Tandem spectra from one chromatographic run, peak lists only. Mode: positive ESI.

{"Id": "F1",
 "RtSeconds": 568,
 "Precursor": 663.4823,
 "ions": [[251.059,25],[327.092,50],[383.160,35],[439.220,73],[440.227,28],[495.288,54],[551.352,32],[607.419,73],[608.420,25],[663.483,100]]}

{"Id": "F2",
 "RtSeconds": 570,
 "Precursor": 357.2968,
 "ions": [[82.078,11],[109.107,17],[123.128,12],[135.086,17],[181.132,21],[202.179,19],[207.147,12],[261.195,18],[275.218,17],[357.298,100]]}

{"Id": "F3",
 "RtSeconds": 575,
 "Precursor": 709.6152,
 "ions": [[117.084,1],[228.224,1],[284.295,1],[309.308,1],[348.200,1],[383.175,1],[398.234,2],[428.357,1],[653.879,1],[709.619,100]]}

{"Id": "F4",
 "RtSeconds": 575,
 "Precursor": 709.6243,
 "ions": [[227.218,1],[256.252,1],[309.315,1],[339.261,1],[366.405,1],[405.400,1],[428.365,1],[463.561,1],[579.594,1],[709.621,100]]}

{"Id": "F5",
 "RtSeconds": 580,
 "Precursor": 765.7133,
 "ions": [[284.300,2],[307.306,2],[309.314,4],[311.331,3],[509.446,2],[761.683,2],[762.666,2],[763.232,2],[764.006,1],[765.714,100]]}

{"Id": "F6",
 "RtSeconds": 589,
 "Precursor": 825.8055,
 "ions": [[283.318,3],[284.326,2],[718.849,1],[737.739,1],[821.862,1],[822.762,1],[822.898,1],[823.842,1],[823.883,1],[825.806,100]]}

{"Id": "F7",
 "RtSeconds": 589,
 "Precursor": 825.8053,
 "ions": [[220.247,1],[283.324,5],[284.326,2],[311.370,1],[312.355,1],[541.465,1],[821.842,1],[822.849,1],[823.831,1],[825.808,100]]}

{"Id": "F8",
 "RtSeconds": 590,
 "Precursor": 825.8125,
 "ions": [[283.322,3],[284.320,1],[569.514,2],[622.744,1],[815.331,1],[821.796,1],[821.861,1],[822.856,1],[823.833,1],[825.812,100]]}

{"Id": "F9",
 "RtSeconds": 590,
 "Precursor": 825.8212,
 "ions": [[173.174,1],[283.316,3],[311.360,1],[526.484,1],[714.817,1],[759.208,1],[821.835,1],[821.877,1],[823.838,2],[825.815,100]]}

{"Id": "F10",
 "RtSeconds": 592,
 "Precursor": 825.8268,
 "ions": [[169.050,1],[248.284,1],[255.293,1],[283.326,4],[580.949,1],[822.873,2],[823.320,1],[823.835,2],[823.902,1],[825.825,100]]}

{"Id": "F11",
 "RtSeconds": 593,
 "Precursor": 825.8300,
 "ions": [[283.329,3],[284.329,1],[309.296,1],[646.584,1],[821.859,1],[822.179,1],[823.442,1],[823.728,1],[823.844,6],[825.827,100]]}

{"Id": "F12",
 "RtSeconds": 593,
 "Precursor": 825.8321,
 "ions": [[196.147,1],[197.128,2],[283.328,4],[284.327,2],[309.352,2],[569.531,1],[570.558,1],[821.870,3],[823.858,12],[825.833,100]]}

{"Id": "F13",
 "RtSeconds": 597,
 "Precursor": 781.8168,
 "ions": [[95.955,1],[137.143,1],[184.121,2],[255.300,1],[283.335,2],[284.343,1],[526.498,1],[553.553,1],[654.072,1],[781.819,100]]}

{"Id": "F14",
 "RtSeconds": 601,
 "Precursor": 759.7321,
 "ions": [[255.266,14],[256.272,2],[283.299,100],[284.304,17],[311.334,15],[312.336,3]]}

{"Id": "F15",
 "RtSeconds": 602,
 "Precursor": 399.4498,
 "ions": [[81.082,57],[83.097,26],[95.098,100],[109.116,50],[111.132,24],[135.136,50],[149.152,45],[163.168,37],[203.215,24],[231.238,27]]}

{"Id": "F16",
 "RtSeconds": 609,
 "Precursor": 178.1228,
 "ions": [[92.049,89],[138.098,71],[141.065,71],[141.937,100],[150.085,31]]}

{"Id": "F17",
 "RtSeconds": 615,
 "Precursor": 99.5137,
 "ions": [[81.032,4],[87.004,20],[88.007,28],[89.004,15],[96.012,21],[97.011,100],[97.108,20]]}

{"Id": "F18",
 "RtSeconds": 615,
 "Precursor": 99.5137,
 "ions": [[74.939,3],[87.004,2],[88.005,25],[88.027,2],[89.003,7],[92.948,2],[93.006,2],[97.011,100],[97.082,2],[98.007,5]]}

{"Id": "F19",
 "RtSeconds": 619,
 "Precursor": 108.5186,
 "ions": [[86.007,31],[87.003,35],[88.007,11],[90.948,10],[95.013,11],[96.011,100],[97.012,15],[98.014,21],[99.946,9],[105.016,12]]}

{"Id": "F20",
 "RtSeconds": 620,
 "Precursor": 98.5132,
 "ions": [[78.001,5],[86.007,19],[87.005,98],[88.005,18],[88.024,6],[90.945,8],[94.016,8],[95.015,5],[96.010,100],[97.012,24]]}

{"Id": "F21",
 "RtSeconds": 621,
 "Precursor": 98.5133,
 "ions": [[78.001,21],[79.019,10],[86.007,18],[87.005,78],[87.030,10],[88.954,7],[89.003,11],[95.008,11],[96.010,100],[97.011,51]]}

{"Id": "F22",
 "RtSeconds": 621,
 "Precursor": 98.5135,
 "ions": [[74.953,13],[86.021,17],[87.004,83],[90.946,9],[96.011,100],[97.009,16]]}

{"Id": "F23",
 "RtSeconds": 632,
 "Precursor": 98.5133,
 "ions": [[77.002,15],[87.006,68],[88.007,13],[95.016,14],[96.011,100]]}

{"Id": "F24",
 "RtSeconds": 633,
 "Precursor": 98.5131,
 "ions": [[77.003,13],[87.007,100],[95.014,17],[96.009,61]]}

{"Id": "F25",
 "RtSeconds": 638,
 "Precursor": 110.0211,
 "ions": [[86.008,84],[87.004,100],[88.026,25],[90.946,22],[96.011,92],[98.952,18],[105.016,93]]}

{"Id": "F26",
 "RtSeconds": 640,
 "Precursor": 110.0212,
 "ions": [[86.007,44],[87.006,100],[88.009,16],[95.034,24],[96.011,87],[97.015,17],[105.015,17],[107.951,15]]}

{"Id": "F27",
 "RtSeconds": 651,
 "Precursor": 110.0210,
 "ions": [[87.006,100],[95.013,10],[96.011,74],[99.947,8],[105.017,26],[107.016,6]]}

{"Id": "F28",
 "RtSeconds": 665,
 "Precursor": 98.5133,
 "ions": [[87.006,23],[89.942,10],[90.948,12],[96.011,100]]}

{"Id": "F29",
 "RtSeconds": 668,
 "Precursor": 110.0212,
 "ions": [[79.000,12],[87.007,48],[96.010,100],[98.013,14],[99.016,15]]}

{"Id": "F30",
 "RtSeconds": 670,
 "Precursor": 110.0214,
 "ions": [[78.000,16],[86.009,33],[87.006,99],[90.948,12],[95.013,14],[96.011,100],[98.015,17],[99.950,14],[110.021,10]]}

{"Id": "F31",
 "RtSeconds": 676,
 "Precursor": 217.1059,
 "ions": [[95.087,11],[119.943,13],[120.908,17],[132.914,10],[146.965,23],[184.950,11],[186.130,12],[194.992,11],[215.089,12],[217.107,100]]}

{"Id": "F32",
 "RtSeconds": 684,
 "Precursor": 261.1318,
 "ions": [[86.086,14],[117.071,14],[123.116,7],[143.989,4],[162.968,9],[173.090,10],[216.030,7],[235.061,8],[244.168,8],[261.131,100]]}

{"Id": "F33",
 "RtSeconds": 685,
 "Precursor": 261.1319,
 "ions": [[147.067,12],[184.043,8],[236.840,6],[239.082,4],[261.132,100]]}

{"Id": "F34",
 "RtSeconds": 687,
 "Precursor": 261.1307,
 "ions": [[98.965,11],[116.980,8],[123.112,8],[159.028,7],[161.116,7],[191.050,9],[208.885,7],[236.876,8],[259.128,8],[261.130,100]]}

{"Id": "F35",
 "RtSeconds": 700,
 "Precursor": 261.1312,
 "ions": [[109.104,15],[122.100,14],[159.109,12],[200.108,13],[229.150,12],[259.118,17],[261.133,100]]}

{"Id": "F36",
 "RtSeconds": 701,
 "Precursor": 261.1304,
 "ions": [[112.120,11],[119.079,6],[163.161,7],[191.967,9],[221.118,8],[246.897,8],[252.027,4],[261.133,100]]}

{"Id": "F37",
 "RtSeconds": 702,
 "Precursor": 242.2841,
 "ions": [[79.055,14],[107.896,17],[121.102,11],[194.056,9],[242.283,100]]}

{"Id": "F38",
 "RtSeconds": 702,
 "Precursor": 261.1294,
 "ions": [[130.059,100],[159.106,63],[166.165,80],[208.896,53],[218.101,55],[229.146,41]]}

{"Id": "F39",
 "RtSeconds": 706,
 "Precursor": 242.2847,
 "ions": [[83.086,43],[85.098,100],[141.164,96],[185.201,57]]}

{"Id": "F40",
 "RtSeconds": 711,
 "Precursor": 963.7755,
 "ions": [[283.264,89],[284.268,18],[285.270,2],[311.296,100],[312.298,22],[313.307,3]]}

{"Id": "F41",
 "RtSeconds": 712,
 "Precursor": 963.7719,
 "ions": [[283.264,97],[284.266,12],[285.269,3],[311.295,100],[312.296,18],[355.316,2]]}

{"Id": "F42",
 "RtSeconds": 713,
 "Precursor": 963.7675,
 "ions": [[283.264,96],[284.266,19],[311.295,100],[312.298,22],[313.300,2],[327.290,2],[355.322,2]]}

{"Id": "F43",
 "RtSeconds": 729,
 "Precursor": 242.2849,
 "ions": [[85.105,12],[99.117,3],[134.943,8],[209.015,11],[211.911,7],[242.284,100]]}

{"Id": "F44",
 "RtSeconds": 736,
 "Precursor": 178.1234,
 "ions": [[91.055,5],[119.051,26],[160.059,12],[178.125,100]]}

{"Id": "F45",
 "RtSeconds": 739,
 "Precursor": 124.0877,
 "ions": [[123.092,10],[124.040,10],[124.087,100]]}

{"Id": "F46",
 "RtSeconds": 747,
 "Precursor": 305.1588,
 "ions": [[95.088,20],[97.076,18],[177.935,15],[197.187,12],[208.945,17],[235.162,15],[305.156,100]]}

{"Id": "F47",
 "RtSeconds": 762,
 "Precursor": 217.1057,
 "ions": [[113.988,12],[129.991,17],[151.940,17],[169.953,14],[174.191,19],[186.935,13],[192.961,14],[198.998,17],[217.103,100]]}

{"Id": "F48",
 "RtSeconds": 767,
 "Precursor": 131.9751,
 "ions": [[88.003,14],[90.948,9],[98.010,24],[106.017,100],[109.020,18],[110.961,9],[111.021,12],[113.964,24],[115.969,21],[116.973,11]]}

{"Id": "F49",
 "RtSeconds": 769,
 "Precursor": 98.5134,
 "ions": [[84.003,11],[86.008,24],[87.008,51],[96.011,100]]}

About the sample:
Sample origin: Homo sapiens
Instrument: maXis
Study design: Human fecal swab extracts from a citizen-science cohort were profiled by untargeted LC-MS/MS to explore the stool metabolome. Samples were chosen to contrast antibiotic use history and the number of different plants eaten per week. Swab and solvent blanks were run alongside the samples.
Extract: 90% ethanol
Material: feces (swab extract)
Project: AMG 500 09202016
MassIVE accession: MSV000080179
